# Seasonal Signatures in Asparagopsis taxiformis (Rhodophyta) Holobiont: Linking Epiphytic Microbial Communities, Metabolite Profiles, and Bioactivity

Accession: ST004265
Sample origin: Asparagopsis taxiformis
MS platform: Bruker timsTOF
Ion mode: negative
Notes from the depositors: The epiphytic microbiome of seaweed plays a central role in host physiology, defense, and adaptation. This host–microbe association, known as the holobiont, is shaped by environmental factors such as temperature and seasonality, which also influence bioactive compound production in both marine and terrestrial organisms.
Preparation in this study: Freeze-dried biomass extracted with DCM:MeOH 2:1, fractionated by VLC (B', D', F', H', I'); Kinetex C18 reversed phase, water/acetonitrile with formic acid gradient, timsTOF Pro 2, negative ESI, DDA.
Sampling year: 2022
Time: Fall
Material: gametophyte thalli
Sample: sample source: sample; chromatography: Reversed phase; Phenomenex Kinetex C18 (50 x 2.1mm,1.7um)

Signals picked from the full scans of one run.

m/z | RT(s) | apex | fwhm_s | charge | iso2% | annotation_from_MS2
486.2185 | 564 | 1.3e4 | 6 | - | - |
494.2494 | 564 | 9.7e3 | 6 | - | - |
484.2205 | 564 | 9.6e3 | 11 | - | - |
496.2478 | 564 | 9.4e3 | 6 | - | - |
510.2634 | 564 | 7.9e3 | 6 | - | - |
508.2651 | 564 | 7.1e3 | 6 | - | - |
448.2439 | 564 | 4.4e3 | 11 | - | - |
409.2655 | 565 | 1.1e4 | 59 | - | - |
443.2427 | 567 | 3.5e4 | 46 | 1 | 45 |
468.2896 | 567 | 8.1e3 | 55 | - | - |
269.2492 | 568 | 3.3e5 | 6 | 1 | 2 |
599.5449 | 568 | 7.5e3 | 8 | 1 | - |
407.2659 | 569 | 9.7e4 | 70 | - | - |
453.2714 | 569 | 2.9e4 | 38 | 1 | - |
479.3746 | 571 | 2.3e5 | 7 | 1 | 6 |
465.3590 | 571 | 6.5e4 | 7 | 1 | - |
323.2594 | 571 | 5.2e3 | 7 | - | - |
491.3750 | 571 | 5.1e3 | 7 | - | - |
282.2809 | 573 | 3.8e3 | 10 | - | - |
242.1767 | 575 | 3.9e4 | 10 | 1 | - | C13H24NO3-
157.1237 | 575 | 2.2e4 | 14 | - | - |
658.2783 | 577 | 3.5e4 | 11 | 1 | - |
672.2939 | 577 | 1.8e4 | 11 | 1 | - |
734.9469 | 577 | 5.8e3 | 18 | 1 | 33 |
770.9225 | 577 | 4.5e3 | 19 | - | - |
591.4639 | 578 | 1.1e4 | 33 | 1 | - |
134.8949 | 578 | 7.7e3 | 97 | - | - |
605.4795 | 578 | 6.9e3 | 35 | 1 | - |
854.8416 | 580 | 6.5e3 | 7 | - | - |
720.2955 | 580 | 5.5e3 | 11 | - | - |
890.8187 | 580 | 4.8e3 | 8 | - | - |
328.2858 | 580 | 4.1e3 | 10 | - | - |
295.2649 | 585 | 1.3e5 | 8 | 1 | 3 |
641.4102 | 586 | 8.4e3 | 6 | - | - |
188.9059 | 586 | 6.1e3 | 21 | - | - |
782.8873 | 586 | 3.9e3 | 9 | - | - |
415.3223 | 589 | 6.5e3 | 7 | - | - |
369.3017 | 589 | 5.2e3 | 9 | - | - |
459.3258 | 589 | 3.8e3 | 14 | 1 | - |
493.3546 | 590 | 5.4e3 | 7 | - | - |
339.3277 | 592 | 8.6e3 | 12 | 1 | - |
405.2868 | 592 | 5.8e3 | 79 | - | - |
479.3399 | 592 | 4.7e3 | 7 | - | - |
658.2784 | 594 | 7.1e4 | 11 | 1 | 4 |
672.2941 | 594 | 3.1e4 | 9 | 1 | - |
488.2581 | 594 | 6.8e3 | 9 | 1 | - |
612.2727 | 594 | 5.4e3 | 12 | - | - |
700.3252 | 596 | 8.2e4 | 15 | 1 | 6 |
516.2889 | 596 | 1.5e4 | 13 | 1 | - |
640.3039 | 596 | 1.1e4 | 15 | 1 | - |
676.2796 | 596 | 8.8e3 | 15 | 1 | 32 |
496.2832 | 596 | 6.5e3 | 15 | 1 | - |
391.0218 | 596 | 5.9e3 | 15 | - | - |
332.2973 | 596 | 5.3e3 | 15 | - | - |
405.0374 | 596 | 4.3e3 | 13 | - | - |
680.3191 | 596 | 3.9e3 | 15 | 1 | - |
283.2649 | 598 | 4.8e5 | 7 | 1 | 2 |
686.3096 | 598 | 2.2e5 | 15 | 1 | 5 |
613.5604 | 598 | 9.2e3 | 8 | 1 | - |
476.2764 | 598 | 6.9e3 | 13 | 1 | - |
297.2805 | 598 | 6.4e3 | 7 | - | - |
556.3028 | 598 | 4.6e3 | 16 | 1 | - |
441.2636 | 599 | 4.9e3 | 60 | - | - |
365.3433 | 601 | 8.9e3 | 11 | 1 | - |
480.9543 | 601 | 8.0e3 | 8 | - | - |
750.8985 | 601 | 3.9e3 | 12 | - | - |
477.3592 | 602 | 7.4e3 | 6 | - | - |
463.3443 | 602 | 4.0e3 | 8 | - | - |
309.2807 | 604 | 5.4e3 | 9 | - | - |
445.3693 | 608 | 2.2e4 | 9 | 1 | - |
381.3742 | 608 | 5.5e3 | 26 | 1 | - |
188.9059 | 609 | 4.9e3 | 6 | - | - |
118.9184 | 611 | 9.1e3 | 123 | - | - |
507.4064 | 611 | 5.5e3 | 7 | - | - |
172.9108 | 615 | 3.2e4 | 77 | - | - |
720.2956 | 615 | 1.1e4 | 9 | 1 | - |
451.2935 | 615 | 9.5e3 | 109 | 1 | - |
328.2865 | 615 | 5.7e3 | 10 | - | - |
391.3114 | 618 | 9.2e3 | 80 | 1 | - |
311.2960 | 620 | 4.9e3 | 7 | - | - |
182.9890 | 622 | 4.0e3 | 187 | - | - |
389.3098 | 624 | 1.5e5 | 77 | 1 | - |
459.3267 | 624 | 4.8e3 | 13 | - | - |
375.2941 | 625 | 8.9e4 | 68 | 1 | 7 |
752.9127 | 625 | 3.9e3 | 13 | - | - |
365.2660 | 627 | 4.5e3 | 39 | - | - |
329.2888 | 629 | 1.1e5 | 108 | 1 | 6 |
686.3089 | 629 | 9.6e4 | 15 | 1 | 6 |
700.3245 | 629 | 3.6e4 | 15 | 1 | 7 |
297.2805 | 629 | 2.2e4 | 7 | 1 | - |
676.2782 | 629 | 9.2e3 | 15 | - | - |
100.9337 | 635 | 4.3e3 | 109 | - | - |
323.2964 | 635 | 4.1e3 | 6 | - | - |
479.3746 | 637 | 3.2e4 | 8 | 1 | - |
465.3589 | 637 | 2.8e4 | 8 | 1 | - |
668.3192 | 637 | 2.3e4 | 11 | 1 | - |
682.3342 | 637 | 9.8e3 | 9 | 1 | - |
417.3406 | 637 | 6.2e3 | 52 | 1 | - |
745.5120 | 637 | 5.4e3 | 9 | 1 | - |
759.5262 | 637 | 5.0e3 | 11 | 1 | - |
419.3529 | 637 | 3.8e3 | 8 | - | - |
477.3593 | 637 | 3.8e3 | 11 | - | - |
365.2855 | 640 | 6.8e4 | 13 | 1 | 4 |
411.2911 | 640 | 1.6e4 | 13 | 1 | - |
665.4998 | 640 | 1.1e4 | 9 | 1 | - |
720.2959 | 640 | 5.7e3 | 11 | 1 | - |
818.3090 | 640 | 5.5e3 | 30 | 1 | - |
425.3063 | 640 | 4.4e3 | 11 | - | - |
112.9858 | 642 | 2.5e4 | 117 | - | - |
663.4882 | 642 | 6.4e3 | 86 | - | - |
832.3244 | 642 | 5.3e3 | 28 | - | - |
519.3911 | 644 | 2.8e5 | 86 | 1 | 13 |
326.2708 | 644 | 2.8e4 | 9 | 1 | - |
736.2897 | 644 | 7.5e3 | 9 | 1 | - |
282.2808 | 644 | 6.5e3 | 11 | - | - |
344.2814 | 644 | 5.6e3 | 15 | 1 | - |
775.5571 | 644 | 4.8e3 | 21 | 1 | - |
591.4635 | 644 | 4.5e3 | 23 | 1 | - |
461.3638 | 644 | 4.3e3 | 6 | - | - |
578.4071 | 644 | 4.2e3 | 96 | - | - |
395.3898 | 646 | 4.3e4 | 21 | 1 | 5 |
607.4585 | 646 | 2.1e4 | 19 | 1 | 9 |
124.9245 | 646 | 1.4e4 | 26 | - | - |
621.4749 | 646 | 1.2e4 | 21 | 1 | - |
126.9221 | 646 | 1.1e4 | 84 | - | - |
162.9827 | 646 | 1.1e4 | 6 | - | - |
221.1550 | 646 | 8.8e3 | 19 | 1 | - |
637.4693 | 646 | 4.0e3 | 21 | 1 | - |
789.5738 | 646 | 3.9e3 | 21 | 1 | - |
306.1999 | 648 | 1.1e4 | 74 | - | - |
522.3930 | 648 | 9.1e3 | 86 | - | - |
258.8439 | 648 | 4.5e3 | 9 | - | - |
665.5367 | 650 | 1.3e4 | 50 | 1 | 12 |
547.4225 | 650 | 7.1e3 | 74 | 1 | - |
771.5265 | 650 | 6.8e3 | 11 | 1 | - |
785.5417 | 650 | 5.8e3 | 11 | 1 | - |
449.2948 | 652 | 4.7e4 | 97 | - | - |
577.4034 | 652 | 1.1e4 | 98 | - | - |
529.4632 | 652 | 8.3e3 | 23 | 1 | - |
597.4293 | 652 | 4.0e3 | 15 | 1 | - |
336.3275 | 654 | 1.7e5 | 8 | 1 | - |
617.4827 | 654 | 7.9e4 | 74 | - | - |
785.6700 | 654 | 2.9e4 | 58 | - | - |
396.3481 | 654 | 1.5e4 | 8 | - | - |
232.9251 | 654 | 7.9e3 | 11 | - | - |
172.9583 | 654 | 7.2e3 | 15 | - | - |
761.5785 | 654 | 5.7e3 | 64 | - | - |
467.2326 | 654 | 4.6e3 | 53 | 1 | - |
579.4011 | 654 | 4.5e3 | 73 | 1 | - |
654.3026 | 656 | 2.9e4 | 7 | 1 | - |
484.3057 | 656 | 1.9e4 | 7 | - | - |
701.5429 | 656 | 5.8e3 | 36 | 1 | 27 |
655.5080 | 656 | 5.6e3 | 38 | 1 | 39 |
525.3110 | 656 | 3.8e3 | 65 | 1 | - |
533.4067 | 657 | 1.4e5 | 56 | 1 | 13 |
481.4266 | 657 | 3.2e4 | 9 | 1 | - |
641.5735 | 657 | 3.1e4 | 46 | 1 | 20 |
598.2753 | 657 | 1.7e4 | 15 | 1 | - |
462.3599 | 657 | 1.3e4 | 7 | - | - |
409.4416 | 657 | 1.0e4 | 8 | - | - |
611.3301 | 657 | 9.4e3 | 51 | 1 | 31 |
821.6462 | 657 | 9.1e3 | 26 | 1 | 63 |
453.4315 | 657 | 6.6e3 | 8 | - | - |
523.1256 | 657 | 4.8e3 | 9 | - | - |
357.3197 | 657 | 4.2e3 | 47 | - | - |
221.0674 | 657 | 3.8e3 | 59 | - | - |
718.3151 | 659 | 1.0e6 | 15 | 1 | 5 |
704.2995 | 659 | 9.3e5 | 15 | 1 | 5 |
312.2913 | 659 | 3.1e5 | 15 | 1 | 3 |
473.3855 | 659 | 2.3e5 | 61 | 1 | 11 |
694.2708 | 659 | 2.2e5 | 15 | 1 | 34 |
509.3622 | 659 | 1.9e5 | 30 | 1 | 45 |
687.5788 | 659 | 1.4e5 | 66 | 1 | 23 |
701.5944 | 659 | 9.2e4 | 48 | 1 | 22 |
677.5499 | 659 | 9.0e4 | 26 | 1 | 61 |
533.3524 | 659 | 6.0e4 | 46 | 1 | 19 |
423.0277 | 659 | 4.8e4 | 15 | 1 | - |
305.1979 | 659 | 4.1e4 | 77 | - | - |
618.4850 | 659 | 4.0e4 | 75 | 1 | - |
587.3398 | 659 | 3.5e4 | 44 | 1 | 50 |
653.4592 | 659 | 2.5e4 | 29 | 1 | 58 |
551.3629 | 659 | 2.2e4 | 52 | 1 | 20 |
409.0119 | 659 | 2.1e4 | 15 | 1 | - |
593.3741 | 659 | 2.1e4 | 49 | 1 | 24 |
450.2967 | 659 | 1.8e4 | 96 | - | - |
786.6725 | 659 | 1.7e4 | 59 | 1 | 17 |
365.1645 | 659 | 1.6e4 | 61 | 1 | - |
447.3485 | 659 | 1.5e4 | 9 | 1 | - |
578.2692 | 659 | 8.8e3 | 15 | 1 | - |
705.5803 | 659 | 7.7e3 | 24 | 1 | 36 |
597.3685 | 659 | 6.9e3 | 43 | 1 | 24 |
569.3292 | 659 | 6.6e3 | 23 | 1 | 59 |
729.6259 | 659 | 5.3e3 | 52 | 1 | - |
762.5803 | 659 | 4.5e3 | 56 | - | - |
549.3837 | 659 | 4.3e3 | 63 | 1 | - |
537.3936 | 659 | 3.8e3 | 41 | 1 | 42 |
755.5285 | 659 | 3.8e3 | 27 | 1 | 55 |
835.5579 | 661 | 1.1e5 | 9 | 1 | 16 |
239.0780 | 661 | 3.6e4 | 71 | 1 | 12 |
579.3580 | 661 | 3.1e4 | 68 | 1 | 20 |
658.2908 | 661 | 1.3e4 | 12 | - | - |
677.4494 | 661 | 9.2e3 | 38 | 1 | 36 |
831.6754 | 661 | 9.1e3 | 74 | 1 | - |
715.6099 | 661 | 7.8e3 | 64 | 1 | 29 |
461.3639 | 661 | 6.2e3 | 8 | - | - |
621.3530 | 661 | 6.1e3 | 41 | 1 | 91 |
638.2879 | 661 | 5.8e3 | 18 | 1 | - |
228.8332 | 661 | 5.6e3 | 61 | - | - |
452.0181 | 661 | 4.9e3 | 9 | - | - |
127.0014 | 661 | 4.6e3 | 46 | - | - |
419.1518 | 661 | 4.4e3 | 89 | - | - |
723.4558 | 661 | 4.4e3 | 64 | - | - |
328.2862 | 661 | 4.4e3 | 11 | - | - |
710.2650 | 661 | 4.1e3 | 13 | - | - |
821.5420 | 663 | 1.4e5 | 9 | 1 | 14 |
811.5132 | 663 | 4.2e4 | 11 | 1 | 40 |
648.3119 | 663 | 2.2e4 | 10 | 1 | - |
668.3184 | 663 | 2.0e4 | 9 | 1 | - |
775.5372 | 663 | 1.6e4 | 9 | 1 | 16 |
380.7145 | 663 | 1.6e4 | 47 | - | - |
662.3274 | 663 | 1.4e4 | 9 | 1 | - |
682.3339 | 663 | 5.9e3 | 9 | 1 | - |
515.2820 | 663 | 3.8e3 | 33 | - | - |
620.4843 | 665 | 5.6e3 | 68 | - | - |
963.4459 | 665 | 4.6e3 | 17 | 1 | 50 |
581.5268 | 665 | 4.1e3 | 19 | - | - |
977.4615 | 665 | 3.8e3 | 19 | 1 | - |
311.2962 | 667 | 2.3e4 | 7 | - | - |
161.1005 | 667 | 5.2e3 | 55 | - | - |
541.3537 | 667 | 3.9e3 | 6 | - | - |
307.1959 | 667 | 3.8e3 | 75 | - | - |
527.3384 | 668 | 7.1e3 | 9 | - | - |
293.1765 | 668 | 6.2e3 | 176 | - | - |
242.7905 | 669 | 5.1e3 | 8 | - | - |
240.7924 | 669 | 3.9e3 | 8 | - | - |
983.4153 | 669 | 3.8e3 | 10 | 1 | 53 |
801.5733 | 670 | 2.6e4 | 18 | 1 | 14 |
815.5891 | 670 | 1.8e4 | 18 | 1 | 16 |
337.3117 | 670 | 1.3e4 | 6 | 1 | - |
559.2836 | 670 | 6.0e3 | 6 | 1 | - |
557.2847 | 670 | 5.8e3 | 6 | - | - |
483.3483 | 670 | 5.7e3 | 7 | - | - |
434.3092 | 672 | 1.6e4 | 6 | 1 | - |
545.2679 | 672 | 1.2e4 | 7 | 1 | - |
543.2694 | 672 | 1.2e4 | 6 | - | - |
791.5448 | 674 | 1.0e4 | 19 | 1 | 39 |
481.3324 | 676 | 1.6e4 | 7 | 1 | - |
430.1615 | 678 | 1.1e4 | 7 | - | - |
382.1749 | 678 | 3.9e3 | 6 | - | - |
460.3436 | 679 | 2.7e4 | 7 | 1 | - |
282.2808 | 682 | 5.0e4 | 10 | 1 | - |
672.2740 | 682 | 9.5e3 | 11 | 1 | - |
686.3091 | 683 | 2.6e5 | 11 | 1 | 6 |
700.3247 | 683 | 8.1e4 | 10 | 1 | 6 |
676.2799 | 683 | 2.2e4 | 10 | 1 | 34 |
516.2886 | 683 | 8.8e3 | 13 | 1 | - |
640.3028 | 683 | 5.5e3 | 12 | 1 | - |
476.2764 | 683 | 4.4e3 | 10 | 1 | - |
496.2821 | 683 | 3.8e3 | 12 | - | - |
430.1614 | 688 | 3.7e4 | 7 | 1 | - |
461.3637 | 692 | 4.1e3 | 9 | - | - |
154.9476 | 694 | 4.6e3 | 52 | - | - |
237.9163 | 696 | 5.3e3 | 14 | - | - |
236.9165 | 699 | 3.4e4 | 14 | - | - |
240.9085 | 700 | 4.5e3 | 14 | - | - |
376.8568 | 700 | 4.3e3 | 12 | - | - |
238.9126 | 701 | 1.8e4 | 14 | - | - |
318.8857 | 701 | 5.2e3 | 9 | 1 | 52 |
178.9452 | 702 | 6.4e3 | 12 | - | - |
134.8949 | 703 | 9.1e3 | 18 | - | - |
276.8753 | 703 | 6.2e3 | 14 | 1 | 24 |
136.8920 | 703 | 3.8e3 | 19 | - | - |
176.9496 | 704 | 3.8e3 | 23 | - | - |
180.9412 | 705 | 3.8e3 | 14 | - | - |
246.8987 | 711 | 5.4e3 | 18 | - | - |
286.8912 | 712 | 4.8e3 | 19 | - | - |
118.9520 | 714 | 6.0e3 | 18 | - | - |
352.8628 | 715 | 6.4e3 | 19 | - | - |
392.8567 | 719 | 4.0e3 | 23 | - | - |
117.9288 | 722 | 6.6e3 | 59 | - | - |
350.8708 | 723 | 5.4e3 | 46 | - | - |
116.9286 | 724 | 5.4e4 | 60 | - | - |
456.8350 | 727 | 4.4e3 | 33 | - | - |
162.9603 | 727 | 4.2e3 | 57 | - | - |
140.9783 | 727 | 4.0e3 | 52 | - | - |
416.8426 | 728 | 5.8e3 | 41 | - | - |
718.7622 | 728 | 5.7e3 | 28 | - | - |
665.7808 | 728 | 4.9e3 | 23 | - | - |
417.8622 | 728 | 4.1e3 | 30 | - | - |
294.9044 | 729 | 2.4e4 | 40 | - | - |
347.8870 | 729 | 1.2e4 | 26 | - | - |
206.9503 | 730 | 1.5e4 | 51 | - | - |
824.7260 | 730 | 6.9e3 | 25 | - | - |
579.8128 | 730 | 5.5e3 | 21 | - | - |
546.8259 | 730 | 5.2e3 | 31 | - | - |
632.7948 | 730 | 5.2e3 | 21 | - | - |
559.8165 | 730 | 4.1e3 | 23 | - | - |
334.8969 | 731 | 3.5e4 | 37 | 1 | - |
228.9322 | 731 | 2.3e4 | 49 | - | - |
144.9756 | 731 | 2.0e4 | 44 | - | - |
440.8610 | 731 | 1.7e4 | 33 | - | - |
312.9148 | 731 | 1.2e4 | 42 | - | - |
367.8834 | 731 | 1.2e4 | 25 | - | - |
506.8330 | 731 | 1.1e4 | 31 | - | - |
400.8688 | 732 | 4.2e4 | 32 | 1 | - |
612.7982 | 732 | 1.4e4 | 26 | 1 | - |
384.8770 | 732 | 4.2e3 | 35 | - | - |
376.9073 | 732 | 3.9e3 | 34 | - | - |
194.9061 | 733 | 1.8e4 | 63 | - | - |
408.8565 | 734 | 4.4e3 | 31 | - | - |
434.8556 | 734 | 3.9e3 | 50 | - | - |
188.9396 | 737 | 3.5e4 | 53 | - | - |
100.9858 | 737 | 1.6e4 | 46 | - | - |
310.8782 | 737 | 4.3e3 | 52 | - | - |
122.9677 | 738 | 9.4e3 | 52 | - | - |
141.0171 | 738 | 4.8e3 | 120 | - | - |
440.8611 | 817 | 5.1e3 | 40 | - | - |
400.8687 | 821 | 1.2e4 | 36 | - | - |
144.9650 | 821 | 4.6e3 | 13 | - | - |
239.0781 | 823 | 3.3e4 | 9 | 1 | 9 |
221.0674 | 823 | 5.5e3 | 9 | - | - |
301.0530 | 823 | 4.8e3 | 9 | - | - |
261.0602 | 824 | 8.0e3 | 9 | - | - |
293.1765 | 825 | 6.5e4 | 7 | 1 | - | C17H25O4-
236.1060 | 825 | 1.6e4 | 7 | 1 | - |
221.1549 | 825 | 1.3e4 | 6 | - | - |
220.1471 | 825 | 7.6e3 | 7 | - | - |
315.1586 | 825 | 6.1e3 | 6 | - | - |
294.9043 | 828 | 1.5e4 | 42 | - | - |
350.8710 | 829 | 4.4e3 | 40 | - | - |
122.9677 | 831 | 9.4e3 | 46 | - | - |
140.9784 | 832 | 4.1e3 | 45 | - | - |
204.9136 | 832 | 4.1e3 | 52 | - | - |
310.8783 | 834 | 3.8e3 | 44 | - | - |
277.1846 | 835 | 8.9e3 | 7 | - | - |
235.1219 | 837 | 1.5e4 | 5 | - | - |
221.1549 | 837 | 9.0e3 | 7 | - | - |
292.1924 | 837 | 6.5e3 | 5 | - | - |
291.2004 | 838 | 6.2e3 | 6 | - | - |
311.1694 | 840 | 4.6e3 | 5 | - | - |
305.2160 | 843 | 4.3e3 | 7 | - | - |
365.1644 | 857 | 7.6e3 | 33 | - | - |
306.1998 | 863 | 4.4e3 | 36 | - | - |
305.1980 | 866 | 1.8e4 | 37 | - | - |
329.2887 | 866 | 1.8e4 | 40 | - | - |
467.2870 | 866 | 5.4e3 | 36 | 1 | - |
533.4070 | 866 | 4.5e3 | 28 | - | - |
443.2427 | 867 | 8.8e3 | 29 | - | - |
718.3156 | 867 | 4.1e3 | 39 | 1 | - |
407.2658 | 868 | 2.5e4 | 35 | 1 | - |
473.3856 | 868 | 1.0e4 | 33 | 1 | - |
330.2914 | 869 | 4.8e3 | 41 | - | - |
389.3096 | 870 | 9.9e3 | 37 | 1 | - |
509.3625 | 871 | 7.1e3 | 27 | - | - |
445.2398 | 873 | 4.3e3 | 26 | - | - |
205.1601 | 879 | 4.2e4 | 7 | 1 | - |
227.2020 | 885 | 1.8e4 | 5 | 1 | - |
